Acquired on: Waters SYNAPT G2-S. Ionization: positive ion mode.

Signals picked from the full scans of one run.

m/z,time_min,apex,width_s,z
983.213,0.12,4.3e2,3,-
237.057,0.12,4.3e2,3,-
240.263,0.14,3.8e2,2,-
1056.255,0.15,8.3e2,1,-
1132.261,0.15,5.0e2,5,-
687.162,0.15,7.3e2,5,-
337.081,0.15,4.2e2,4,-
258.271,0.15,4.7e2,1,-
237.051,0.16,7.7e2,9,-
799.208,0.16,6.8e2,6,-
801.211,0.16,4.5e2,2,-
237.059,0.16,4.4e2,3,-
291.120,0.18,5.1e2,10,-
710.174,0.18,4.7e2,2,-
1097.274,0.18,6.5e2,7,1
337.089,0.18,3.7e2,2,-
910.219,0.19,4.4e2,3,-
486.190,0.19,4.1e2,5,-
1131.257,0.19,6.8e2,11,-
1095.274,0.19,6.2e2,7,-
240.261,0.19,5.9e2,6,-
178.055,0.20,3.9e2,6,-
324.185,0.20,3.8e2,7,-
1170.286,0.20,6.4e2,8,-
1128.275,0.24,3.9e2,7,-
170.125,0.30,5.0e2,2,-
537.147,0.30,4.8e2,8,-
427.065,0.30,4.1e2,19,-
1169.280,0.31,4.9e2,12,-
950.233,0.31,4.4e2,2,-
1025.255,0.31,4.0e2,5,-
1129.265,0.32,7.5e2,2,1
720.263,0.32,3.9e2,9,-
876.219,0.33,4.8e2,1,-
800.208,0.33,3.7e2,8,-
262.051,0.33,3.7e2,3,-
1132.259,0.33,4.0e2,10,-
1024.260,0.33,4.2e2,4,-
459.457,0.34,5.8e2,3,-
613.158,0.34,4.4e2,2,-
1055.259,0.34,6.0e2,2,-
308.982,0.34,3.8e2,2,-
1096.268,0.35,7.3e2,14,1
950.239,0.36,5.3e2,9,-
1054.230,0.36,3.7e2,2,-
217.044,0.36,4.1e2,4,-
194.972,0.36,3.7e2,9,-
1128.254,0.37,6.5e2,3,-
1131.260,0.37,5.3e2,7,-
337.084,0.37,5.9e2,14,-
136.007,0.37,3.8e2,2,-
947.252,0.38,4.4e2,4,-
613.153,0.41,4.0e2,6,-
411.096,0.42,4.0e2,4,-
445.072,0.42,4.2e2,1,-
281.145,0.43,5.0e2,5,-
1056.231,0.43,6.3e2,2,-
538.140,0.43,5.8e2,11,-
237.057,0.43,5.3e2,3,-
263.099,0.43,4.9e2,3,-
236.988,0.43,4.1e2,1,-
1022.269,0.43,5.0e2,5,-
173.059,0.43,4.2e2,3,-
163.038,0.44,7.4e2,4,-
710.171,0.44,4.8e2,5,-
324.183,0.44,4.5e2,2,-
147.044,0.44,4.1e2,5,-
1170.277,0.44,3.8e2,3,-
217.042,0.44,3.7e2,2,-
1130.270,0.46,6.5e2,9,-
237.056,0.50,6.7e2,3,-
984.224,0.51,3.8e2,5,1
152.115,0.52,7.5e2,13,-
909.226,0.52,5.1e2,6,-
253.022,0.52,4.9e2,4,-
1170.287,0.52,4.7e2,12,-
219.081,0.52,3.8e2,22,-
800.210,0.53,5.2e2,2,1
1095.264,0.53,5.2e2,11,-
874.217,0.53,5.1e2,2,-
1054.262,0.54,3.8e2,5,-
1096.271,0.54,7.3e2,8,-
612.147,0.54,7.2e2,7,-
537.139,0.54,6.6e2,6,-
252.028,0.54,6.0e2,10,-
240.261,0.54,5.9e2,9,-
1169.287,0.54,5.4e2,9,-
874.237,0.54,4.4e2,5,-
836.193,0.54,6.1e2,6,-
799.211,0.54,6.1e2,5,-
469.169,0.54,6.0e2,4,-
950.241,0.54,6.0e2,5,1
910.220,0.54,4.0e2,6,-
1129.273,0.59,5.4e2,5,-
613.149,0.59,5.3e2,7,-
487.486,0.59,5.2e2,5,-
1171.280,0.59,5.1e2,12,-
1056.261,0.59,4.9e2,2,-
459.460,0.60,5.1e2,3,-
313.028,0.60,4.6e2,3,-
